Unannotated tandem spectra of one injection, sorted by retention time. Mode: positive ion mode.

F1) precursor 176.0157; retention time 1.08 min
strong (>30%): 76.919 101.952 106.987 116.972 122.944 127.054 132.049 132.072 138.952 148.081 156.936 156.966 157.965 158.975

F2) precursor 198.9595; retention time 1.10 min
strong (>30%): 51.985 95.958 116.931 116.946 120.955 137.978 138.953 140.938 140.963 150.965 156.962 158.969 174.972 175.961

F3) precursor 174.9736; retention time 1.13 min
strong (>30%): 97.959 120.953 138.953 156.964 174.971
medium (5-30%): 105.872 106.065 116.974 121.938 129.052 133.975 139.009 164.942 170.962

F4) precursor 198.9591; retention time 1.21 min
strong (>30%): 106.992 113.097 116.937 138.974 139.951 140.949 156.963 158.973 162.936 166.960 174.979 175.974 191.053 198.963

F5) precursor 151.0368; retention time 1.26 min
strong (>30%): 88.964 125.988 134.941
medium (5-30%): 105.065 116.929 134.914 140.970

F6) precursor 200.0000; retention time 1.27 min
strong (>30%): 80.089 107.996 116.934 116.976 126.955 138.953 140.971 144.956 152.950 156.961 158.970 162.980 166.955 174.978

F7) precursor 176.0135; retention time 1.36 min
strong (>30%): 91.059 106.966 115.969 119.076 138.953 156.962 156.983 157.962
medium (5-30%): 97.956 103.899 120.955 123.948 124.974 170.962

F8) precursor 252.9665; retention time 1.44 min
strong (>30%): 60.899 116.914 119.019 133.979 135.053 138.964 140.921 184.930 191.937 198.929 200.922 234.936 234.956 236.950

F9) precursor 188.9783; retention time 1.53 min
strong (>30%): 100.960 105.935 108.081 116.927 118.967 122.951 123.955 142.986 143.077 152.951 156.958 163.959 176.984
medium (5-30%): 140.963

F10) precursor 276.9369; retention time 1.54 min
strong (>30%): 115.055 133.970 140.949 161.901 167.047 198.938 200.919 206.876 207.948 212.917 216.952 229.913 234.951 235.944

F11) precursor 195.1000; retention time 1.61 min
strong (>30%): 116.933 116.952 138.953 140.961 147.931 152.957 156.962 173.999 174.976
medium (5-30%): 123.959 158.195 166.916 167.022 169.920

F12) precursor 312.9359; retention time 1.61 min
strong (>30%): 139.133 161.097 172.992 176.986 223.931 226.105 242.890 258.897 260.927 261.899 276.909 288.927 294.921 295.144

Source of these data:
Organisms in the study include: Acropora, Porites
Instrument: maXis
Transect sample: D
Method: maXis qTOF positive mode
Extract: 70% methanol
Setting: Malden island
Material: coral or algae tissue disc
Study: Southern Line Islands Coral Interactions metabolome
